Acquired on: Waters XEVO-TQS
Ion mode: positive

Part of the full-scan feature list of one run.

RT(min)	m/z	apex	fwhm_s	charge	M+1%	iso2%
6.00	228.839	1.1e7	33	-	-	-
6.00	280.001	1.1e7	86	-	-	-
6.00	368.938	1.1e7	16	-	-	-
6.03	275.647	3.2e7	35	-	-	-
6.03	309.648	1.3e7	39	-	-	-
6.03	310.480	1.0e7	27	-	-	-
6.03	459.535	9.8e6	12	-	-	-
6.03	458.959	9.7e6	12	-	-	-
6.03	340.254	8.9e6	18	-	-	-
6.13	144.440	4.5e7	41	-	-	-
6.13	146.745	3.9e7	35	-	-	-
6.13	146.681	3.5e7	37	-	-	-
6.13	146.553	3.3e7	37	-	-	-
6.13	146.425	2.2e7	35	-	-	-
6.13	158.464	1.8e7	37	-	-	-
6.17	214.816	1.1e8	14	-	-	-
6.17	126.317	1.1e8	24	-	-	-
6.17	215.008	1.1e8	14	-	-	-
6.17	215.136	1.0e8	8	-	-	-
6.17	214.624	9.9e7	8	-	-	-
6.17	215.200	9.6e7	8	-	-	-
6.17	214.496	8.5e7	8	-	-	-
6.17	125.420	8.4e7	24	-	-	-
6.17	98.011	7.1e7	10	-	-	-
6.17	98.139	6.9e7	10	-	-	-
6.17	97.883	6.8e7	18	-	-	-
6.17	97.819	6.5e7	18	-	-	-
6.17	97.947	6.5e7	18	-	-	-
6.17	98.075	6.5e7	10	-	-	-
6.17	98.203	6.0e7	10	-	-	-
6.17	84.690	5.9e7	10	-	-	-
6.17	84.882	5.8e7	10	-	-	-
6.17	97.691	5.8e7	10	-	-	-
6.17	85.010	5.8e7	24	-	-	-
6.17	97.755	5.7e7	10	-	-	-
6.17	97.627	5.3e7	8	-	-	-
6.17	97.563	5.3e7	8	-	-	-
6.17	85.075	5.3e7	10	-	-	-
6.17	84.818	5.3e7	10	-	-	-
6.17	84.626	5.2e7	10	-	-	-
6.17	84.562	4.8e7	10	-	-	-
6.17	98.267	4.6e7	8	-	-	-
6.17	329.561	4.5e7	18	-	-	-
6.17	330.137	3.7e7	14	-	-	-
6.17	330.265	3.2e7	14	-	-	-
6.17	98.331	2.8e7	8	-	-	-
6.17	158.336	2.2e7	49	-	-	-
6.17	186.640	2.2e7	14	-	-	-
6.17	351.330	2.1e7	22	-	-	-
6.17	326.359	1.9e7	14	-	-	-
6.17	307.599	1.9e7	20	-	-	-
6.17	276.800	1.5e7	39	-	-	-
6.20	590.589	1.1e8	8	-	-	-
6.20	214.752	1.1e8	14	-	-	-
6.20	592.958	1.1e8	8	-	-	-
6.20	593.086	1.1e8	8	-	-	-
6.20	593.022	1.1e8	8	-	-	-
6.20	592.830	1.1e8	8	-	-	-
6.20	592.894	1.1e8	8	-	-	-
6.20	215.072	1.0e8	14	-	-	-
6.20	214.688	1.0e8	8	-	-	-
6.20	256.053	1.0e8	8	-	-	-
6.20	592.766	1.0e8	8	-	-	-
6.20	166.853	9.9e7	16	-	-	-
6.20	593.214	9.9e7	8	-	-	-
6.20	592.702	9.7e7	8	-	-	-
6.20	326.423	9.5e7	12	-	-	-
6.20	166.917	9.4e7	18	-	-	-
6.20	166.981	9.4e7	16	-	-	-
6.20	166.725	9.4e7	18	-	-	-
6.20	166.789	9.3e7	18	-	-	-
6.20	167.109	9.2e7	18	-	-	-
6.20	255.605	9.2e7	8	-	-	-
6.20	214.560	9.2e7	14	-	-	-
6.20	167.045	9.0e7	18	-	-	-
6.20	593.278	9.0e7	8	-	-	-
6.20	255.669	8.9e7	8	-	-	-
6.20	256.117	8.9e7	16	-	-	-
6.20	167.173	8.9e7	18	-	-	-
6.20	167.237	8.5e7	18	-	-	-
6.20	592.638	8.5e7	8	-	-	-
6.20	166.661	8.4e7	18	-	-	-
6.20	591.357	8.4e7	8	-	-	-
6.20	255.541	8.3e7	8	-	-	-
6.20	590.525	8.1e7	8	-	-	-
6.20	166.597	8.0e7	20	-	-	-
6.20	329.433	7.9e7	24	-	-	-
6.20	592.574	7.6e7	8	-	-	-
6.20	166.533	7.4e7	16	-	-	-
6.20	255.477	7.3e7	8	-	-	-
6.20	214.432	7.2e7	8	-	-	-
6.20	593.342	7.1e7	8	-	-	-
6.20	256.246	6.8e7	8	-	-	-
6.20	591.421	6.5e7	10	-	-	-
6.20	592.510	6.3e7	8	-	-	-
6.20	328.024	6.2e7	14	-	-	-
6.20	166.469	6.1e7	10	-	-	-
6.20	593.406	5.9e7	8	-	-	-
6.20	591.549	5.6e7	8	-	-	-
6.20	327.896	5.5e7	12	-	-	-
